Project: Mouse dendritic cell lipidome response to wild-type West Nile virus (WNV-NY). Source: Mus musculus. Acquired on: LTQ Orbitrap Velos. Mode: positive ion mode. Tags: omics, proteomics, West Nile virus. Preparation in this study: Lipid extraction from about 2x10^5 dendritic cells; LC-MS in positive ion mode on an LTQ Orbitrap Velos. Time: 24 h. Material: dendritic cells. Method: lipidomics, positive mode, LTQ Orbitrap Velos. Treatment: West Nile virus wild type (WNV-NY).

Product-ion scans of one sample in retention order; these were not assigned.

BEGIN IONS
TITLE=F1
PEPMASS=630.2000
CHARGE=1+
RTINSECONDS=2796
345.2528 36
346.1497 100
371.0904 25
372.0984 46
373.2079 47
495.3680 21
555.5645 28
567.5682 61
573.5984 35
594.2050 23
595.2321 72
611.5681 44
612.5369 97
613.4512 54
END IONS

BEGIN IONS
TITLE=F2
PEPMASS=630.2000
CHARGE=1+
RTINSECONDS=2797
341.3158 26
344.2780 28
345.1613 43
346.2139 100
372.2278 35
373.1699 46
445.1760 22
447.1453 25
567.4600 71
594.1393 23
595.2364 51
611.6260 55
612.5664 90
613.4503 34
END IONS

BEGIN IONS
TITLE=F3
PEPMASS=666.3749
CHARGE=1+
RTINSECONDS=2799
215.1446 2
223.0537 3
271.2078 6
279.1167 9
335.1799 11
433.1579 5
453.1268 7
509.1893 40
565.2525 17
621.3154 100
END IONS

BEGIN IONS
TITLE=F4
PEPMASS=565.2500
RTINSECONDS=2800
215.2316 3
241.2042 4
271.2007 11
279.1241 5
281.2670 5
309.3202 4
335.1928 16
453.1307 6
509.2235 100
END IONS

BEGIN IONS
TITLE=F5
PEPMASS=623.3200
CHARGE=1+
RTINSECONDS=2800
147.1179 4
148.1214 2
189.1648 1
190.1683 1
244.9992 3
295.1111 2
296.1152 2
377.0939 2
378.0977 3
379.0964 1
433.1573 13
434.1605 25
435.1628 12
623.3220 100
END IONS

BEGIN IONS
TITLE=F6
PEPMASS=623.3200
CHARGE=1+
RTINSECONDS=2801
336.1873 6
352.2350 5
377.1200 6
378.1095 6
417.1924 28
433.1966 40
434.2074 63
435.1691 17
454.1771 5
510.2530 20
511.3242 20
566.3292 26
567.3094 50
623.3279 100
END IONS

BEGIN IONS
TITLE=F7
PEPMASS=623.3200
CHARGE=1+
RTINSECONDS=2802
272.2690 9
336.1430 11
352.1392 8
377.0718 11
378.0873 10
417.1627 53
433.1624 61
434.1645 95
435.1589 23
454.1389 9
510.2200 34
511.2327 40
566.2776 46
567.2795 100
END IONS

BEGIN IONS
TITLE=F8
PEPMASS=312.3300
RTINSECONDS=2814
95.1048 4
124.1475 3
137.1406 2
139.1270 3
220.2198 3
221.2685 2
222.2645 7
237.2833 2
239.2597 26
240.2587 100
256.2686 12
257.2922 12
258.3260 44
295.3249 7
END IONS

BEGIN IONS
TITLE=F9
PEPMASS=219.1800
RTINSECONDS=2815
95.0500 2
105.0457 3
141.0016 18
203.1449 2
219.1761 100
END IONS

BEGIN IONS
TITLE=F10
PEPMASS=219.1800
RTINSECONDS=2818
94.9798 4
140.9887 100
148.0275 4
159.1045 6
163.1710 9
177.1562 9
201.2123 13
END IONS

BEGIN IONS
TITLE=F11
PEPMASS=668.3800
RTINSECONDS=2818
280.1194 2
311.2973 3
335.1794 3
336.1831 4
337.1855 4
509.1898 2
510.1931 12
511.1951 16
566.2552 6
567.2589 16
622.3187 12
623.3222 100
END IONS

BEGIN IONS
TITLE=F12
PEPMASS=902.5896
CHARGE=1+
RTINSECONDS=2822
262.1639 21
461.9673 15
603.6471 100
621.4261 53
633.2041 18
659.4692 13
733.3068 22
842.5934 26
844.5839 40
858.3145 26
864.9382 17
866.6558 13
868.3302 16
884.7570 84
END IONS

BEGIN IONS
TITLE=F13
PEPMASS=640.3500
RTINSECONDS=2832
117.0554 12
311.2971 34
312.2999 42
313.3023 13
331.1336 7
377.0862 7
388.2029 16
408.9235 7
433.1581 14
434.1665 20
528.1960 11
534.6311 6
583.2501 21
584.2560 100
END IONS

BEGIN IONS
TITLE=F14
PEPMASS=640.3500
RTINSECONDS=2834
311.3195 16
312.3376 18
313.3453 5
387.1230 9
433.1969 11
434.2286 15
528.5259 4
577.6023 5
583.2978 22
584.2397 85
595.6005 4
622.3356 13
623.3689 100
640.3414 9
END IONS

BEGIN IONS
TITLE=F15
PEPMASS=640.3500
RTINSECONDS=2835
311.2720 15
312.3797 24
388.3292 9
433.1799 11
434.3113 16
546.4250 4
577.5087 7
583.2635 14
584.3613 79
605.4674 4
622.4558 11
623.4122 100
624.1677 5
628.4442 3
END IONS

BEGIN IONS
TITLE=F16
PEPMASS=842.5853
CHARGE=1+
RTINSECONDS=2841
406.2450 38
420.1539 63
463.1226 37
483.8738 75
591.5859 43
607.4030 37
657.9213 42
786.5483 82
787.3846 41
797.8429 43
814.7163 36
818.8730 61
823.6775 36
824.8114 100
END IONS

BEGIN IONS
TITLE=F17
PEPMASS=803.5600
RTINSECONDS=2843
111.1093 4
155.8492 3
157.0854 3
219.1760 31
220.1791 16
301.1437 7
325.3268 8
337.0264 4
413.2694 100
453.1037 5
456.3449 4
535.3282 4
563.9043 4
713.3146 4
END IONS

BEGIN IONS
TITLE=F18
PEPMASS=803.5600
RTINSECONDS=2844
203.1318 2
204.1689 2
219.1134 28
220.1266 25
221.0702 4
413.2533 100
414.1175 2
730.5133 3
785.5768 3
786.5653 13
END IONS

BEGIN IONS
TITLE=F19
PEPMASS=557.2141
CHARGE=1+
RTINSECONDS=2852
183.1230 12
340.0542 12
494.4482 2
501.3699 4
538.7441 5
540.1213 100
END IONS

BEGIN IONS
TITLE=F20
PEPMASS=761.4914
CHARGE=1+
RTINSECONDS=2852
184.0746 100
185.0781 13
219.1754 18
314.3088 2
315.3110 4
END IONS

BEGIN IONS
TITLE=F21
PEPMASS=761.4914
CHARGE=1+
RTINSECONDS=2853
184.0098 6
203.1422 6
219.1204 100
576.3348 6
632.3693 7
688.3418 17
716.4010 3
743.8105 3
744.4828 18
END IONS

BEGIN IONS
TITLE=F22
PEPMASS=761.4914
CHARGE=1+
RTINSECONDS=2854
183.9559 5
203.0935 8
219.0953 100
464.1166 3
520.1937 3
576.2445 7
632.1053 11
688.2914 16
716.3885 3
743.4116 6
744.4333 17
END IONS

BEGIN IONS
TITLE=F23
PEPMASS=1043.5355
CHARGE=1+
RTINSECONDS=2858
309.3611 3
340.8829 3
350.3629 3
644.4829 3
691.5228 3
734.4050 4
752.4851 4
802.2683 48
857.2618 9
858.3545 100
913.7408 24
914.5306 76
915.8414 4
1026.0463 6
END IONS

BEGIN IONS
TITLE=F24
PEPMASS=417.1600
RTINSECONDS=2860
117.0110 28
147.0218 8
147.1181 4
165.0325 8
210.9935 2
215.0855 1
229.0043 7
279.1172 1
305.0361 4
331.0886 3
353.1917 1
361.0995 18
387.1517 4
417.1623 100
END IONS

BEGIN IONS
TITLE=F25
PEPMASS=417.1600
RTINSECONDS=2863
146.9842 5
165.0865 5
279.1201 4
304.9955 10
335.1606 7
361.0640 100
362.0191 2
387.2520 10
399.4313 4
END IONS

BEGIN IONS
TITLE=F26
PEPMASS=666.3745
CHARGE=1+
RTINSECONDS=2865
215.1447 2
223.0535 3
271.2076 7
279.1166 8
335.1797 11
433.1577 4
453.1266 6
509.1890 37
565.2523 16
621.3149 100
END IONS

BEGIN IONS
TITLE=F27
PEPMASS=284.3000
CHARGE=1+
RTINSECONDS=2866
116.0683 3
127.1135 3
135.9639 4
157.0846 4
158.1684 5
166.1534 4
170.2028 6
214.2333 3
223.0139 3
228.2166 4
248.2689 15
249.2672 49
266.2363 35
267.2223 100
END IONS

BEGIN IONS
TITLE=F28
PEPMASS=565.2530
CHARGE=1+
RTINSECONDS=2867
215.1836 4
241.1898 3
271.2112 11
279.1061 5
281.2755 2
309.3485 2
335.1540 19
453.1400 7
509.2299 100
509.9940 3
END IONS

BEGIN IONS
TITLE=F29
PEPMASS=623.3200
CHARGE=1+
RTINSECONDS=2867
147.1180 3
148.1214 2
189.1651 1
190.1690 1
244.9996 2
295.1123 1
296.1150 1
377.0950 2
378.0977 3
433.1577 13
434.1607 21
435.1637 10
566.2567 1
623.3225 100
END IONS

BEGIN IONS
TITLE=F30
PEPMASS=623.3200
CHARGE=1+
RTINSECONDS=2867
352.1706 8
361.0880 6
377.0774 9
378.1885 9
417.1859 36
433.1812 55
434.1518 100
435.1463 27
454.1192 7
509.2529 6
510.2300 22
511.2307 16
566.2878 29
567.2838 38
END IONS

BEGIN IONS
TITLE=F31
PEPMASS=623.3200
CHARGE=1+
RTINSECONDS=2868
352.2957 8
361.1827 7
377.1219 8
378.1085 11
417.1848 40
433.1910 67
434.1585 100
435.1345 24
454.1102 7
509.2410 7
510.2313 25
511.2135 17
566.3065 37
567.2818 49
END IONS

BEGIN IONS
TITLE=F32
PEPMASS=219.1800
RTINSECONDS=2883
95.0500 1
105.0458 2
141.0017 14
203.1450 2
219.1762 100
END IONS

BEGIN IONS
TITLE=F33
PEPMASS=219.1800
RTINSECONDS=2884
95.1095 5
123.1243 30
141.0333 100
145.1225 9
149.0794 36
159.0392 28
163.1143 82
177.1903 10
201.1745 43
203.1736 49
204.1986 10
END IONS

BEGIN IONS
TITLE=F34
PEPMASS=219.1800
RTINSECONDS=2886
77.0688 11
81.0366 5
135.1094 30
141.0514 100
142.0814 8
145.1223 7
149.1438 24
159.0061 14
173.0025 17
175.1758 13
177.1823 31
201.2476 75
202.0580 11
203.2522 69
END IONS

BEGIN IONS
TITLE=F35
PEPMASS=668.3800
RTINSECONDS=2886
280.1205 2
335.1797 3
336.1833 4
337.1860 3
510.1928 10
511.1949 15
566.2556 5
567.2587 16
622.3189 13
623.3220 100
END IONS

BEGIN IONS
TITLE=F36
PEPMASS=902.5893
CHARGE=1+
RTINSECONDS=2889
553.0304 9
601.4278 14
603.6179 100
605.6718 9
620.1103 10
633.8016 10
676.3663 14
782.6313 7
814.6250 10
815.5812 7
817.6410 15
857.6893 15
884.4915 22
885.6821 57
END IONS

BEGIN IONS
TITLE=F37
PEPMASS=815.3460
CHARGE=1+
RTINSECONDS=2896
116.9688 30
184.0748 11
195.0374 100
219.1757 3
END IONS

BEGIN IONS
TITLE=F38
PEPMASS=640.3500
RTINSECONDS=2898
92.9895 6
133.0867 42
177.1136 12
331.1328 9
332.1371 13
377.0923 7
387.1953 11
388.1971 15
433.1583 24
434.1598 32
527.1848 10
528.1987 14
583.2530 28
584.2562 100
END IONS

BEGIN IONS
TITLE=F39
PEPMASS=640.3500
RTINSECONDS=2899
387.1497 4
388.2699 3
433.2643 5
434.1541 10
527.3533 2
577.6894 2
582.0329 3
583.3200 11
584.2985 37
585.3578 3
623.3828 100
624.2761 3
END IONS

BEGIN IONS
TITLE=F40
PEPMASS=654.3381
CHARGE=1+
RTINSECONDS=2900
117.0109 21
311.2968 100
353.1908 6
359.0309 21
361.0987 7
362.1015 7
387.1518 5
417.1608 23
418.1657 32
581.2512 6
598.2265 10
623.3272 5
624.3354 16
637.3017 6
END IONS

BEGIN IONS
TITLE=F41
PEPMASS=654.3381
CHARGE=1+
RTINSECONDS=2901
311.3075 6
448.2062 4
598.2587 4
599.3121 14
623.4183 5
624.3715 36
636.5309 4
637.3756 100
638.1271 2
END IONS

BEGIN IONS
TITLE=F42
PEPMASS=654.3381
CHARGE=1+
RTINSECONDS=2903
311.2791 6
448.2937 2
598.3489 4
599.3851 13
623.3532 3
624.4454 33
637.3298 100
638.4560 2
END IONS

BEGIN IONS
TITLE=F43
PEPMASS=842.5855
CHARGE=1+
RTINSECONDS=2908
270.7709 35
366.9564 32
454.2633 32
511.7298 99
675.0983 40
678.5632 41
703.4937 41
760.8365 38
769.8938 42
781.6368 43
786.7975 71
787.4727 45
824.5271 80
825.5615 100
END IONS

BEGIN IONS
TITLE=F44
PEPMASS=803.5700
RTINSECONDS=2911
203.1091 8
204.0882 4
219.1311 100
220.1060 89
221.0952 24
227.2265 2
560.5781 2
618.4769 2
729.0676 6
730.3923 15
745.4974 3
784.0790 4
785.2208 9
786.4688 60
END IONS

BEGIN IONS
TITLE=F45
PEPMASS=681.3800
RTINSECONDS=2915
423.5049 3
425.3598 4
437.4810 3
571.2272 7
585.5784 4
621.3393 11
622.4314 100
623.2620 3
625.4556 9
628.8355 5
639.2599 5
649.8987 4
663.5446 10
673.1906 6
END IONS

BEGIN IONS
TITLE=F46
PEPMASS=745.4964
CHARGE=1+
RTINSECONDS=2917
117.0911 12
149.0434 6
163.1129 8
184.0753 17
219.1758 100
224.8032 6
232.2796 6
327.2574 7
450.9849 7
453.1041 7
457.7299 6
466.1503 7
653.4993 6
680.9463 7
END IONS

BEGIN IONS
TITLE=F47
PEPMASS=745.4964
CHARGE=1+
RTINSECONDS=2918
203.0602 5
219.1476 100
560.1288 2
616.2548 2
671.7687 3
672.4790 11
689.3777 6
726.9392 3
728.3154 39
END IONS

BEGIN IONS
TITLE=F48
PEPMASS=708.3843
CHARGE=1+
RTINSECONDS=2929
171.1391 38
184.0746 29
185.0789 13
259.9763 7
279.1165 16
433.1598 11
495.2704 19
502.4466 8
509.1865 37
535.6386 7
551.3315 58
607.3951 36
621.3140 100
667.2431 15
END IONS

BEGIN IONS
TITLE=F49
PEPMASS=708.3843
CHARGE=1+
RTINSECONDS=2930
607.4453 7
621.3359 97
650.5459 2
663.5146 100
664.5837 2
667.3168 21
672.5959 5
690.6505 3
691.4210 3
END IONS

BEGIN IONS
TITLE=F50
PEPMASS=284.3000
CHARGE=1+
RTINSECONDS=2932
102.0977 3
141.1349 2
154.0852 3
158.1810 7
166.1792 3
171.1775 2
181.1690 4
200.1034 6
214.2156 2
247.2433 3
248.2923 14
249.2556 41
256.3087 4
267.2590 100
END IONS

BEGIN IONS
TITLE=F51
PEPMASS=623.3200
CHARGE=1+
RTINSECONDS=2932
147.1180 3
148.1211 2
189.1653 1
190.1680 1
244.9996 2
295.1121 1
296.1147 1
377.0942 2
378.0977 2
433.1576 11
434.1606 20
435.1631 11
566.2562 1
623.3222 100
END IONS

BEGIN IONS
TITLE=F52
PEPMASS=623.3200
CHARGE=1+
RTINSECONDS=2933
272.1857 8
336.1747 10
377.0760 14
378.0908 11
417.1687 62
433.1622 63
434.1286 100
435.1620 27
454.1174 9
509.2555 8
510.2126 33
511.2111 34
566.2873 41
567.2605 89
END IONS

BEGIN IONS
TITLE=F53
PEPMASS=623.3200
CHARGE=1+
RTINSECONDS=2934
336.1408 9
361.1947 10
377.0656 12
378.0650 10
417.1443 60
433.1672 69
434.1588 100
435.1513 28
454.2283 10
509.2582 10
510.2129 32
511.2029 34
566.3314 46
567.2776 94
END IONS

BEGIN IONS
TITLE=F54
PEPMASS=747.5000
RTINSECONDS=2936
130.1591 6
152.1162 7
161.0553 7
184.0745 100
185.0777 11
219.1759 30
220.1787 26
280.9207 6
283.7610 9
396.8337 7
545.6201 7
563.6332 8
691.8637 6
END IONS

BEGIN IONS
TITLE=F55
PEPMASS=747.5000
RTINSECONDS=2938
184.1446 4
203.2535 6
204.1369 4
219.1272 100
220.1228 88
221.0728 27
504.5408 3
506.3126 4
606.5962 4
618.4166 4
674.2511 21
728.4923 5
729.6826 13
730.4803 73
END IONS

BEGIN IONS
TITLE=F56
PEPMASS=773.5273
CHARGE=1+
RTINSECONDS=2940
108.0947 3
163.1129 11
184.0748 15
219.1759 100
258.0425 5
325.3242 22
348.7839 4
364.7376 3
379.1128 4
395.9499 4
397.9428 4
473.5243 4
545.8365 4
END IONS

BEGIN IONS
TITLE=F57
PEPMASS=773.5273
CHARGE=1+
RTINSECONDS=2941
219.1121 100
471.2823 5
503.3158 8
504.3065 4
663.2139 6
699.3636 6
714.4559 5
715.4890 6
717.4912 11
728.5765 5
741.4677 10
752.7146 4
755.8096 22
756.7468 34
END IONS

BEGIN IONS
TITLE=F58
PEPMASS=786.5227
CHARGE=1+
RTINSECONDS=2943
184.1031 100
350.2581 13
455.4936 10
477.3643 12
482.7352 10
538.4531 10
567.2610 11
568.4337 23
661.4270 14
693.6035 13
730.4718 73
768.2197 11
769.1466 28
769.7526 32
END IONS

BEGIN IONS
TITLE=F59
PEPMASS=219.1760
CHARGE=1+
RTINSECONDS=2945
121.0680 5
141.0101 100
145.1830 21
149.1760 6
161.1165 6
163.0106 17
177.1950 18
191.2248 13
203.2378 95
203.8623 29
END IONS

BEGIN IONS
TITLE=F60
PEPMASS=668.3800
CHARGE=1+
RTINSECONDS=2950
272.2109 3
279.1165 3
280.1201 4
335.1801 3
336.1832 5
337.1859 3
455.1323 3
509.1884 3
510.1927 16
511.1947 24
566.2557 4
567.2580 14
622.3185 12
623.3218 100
END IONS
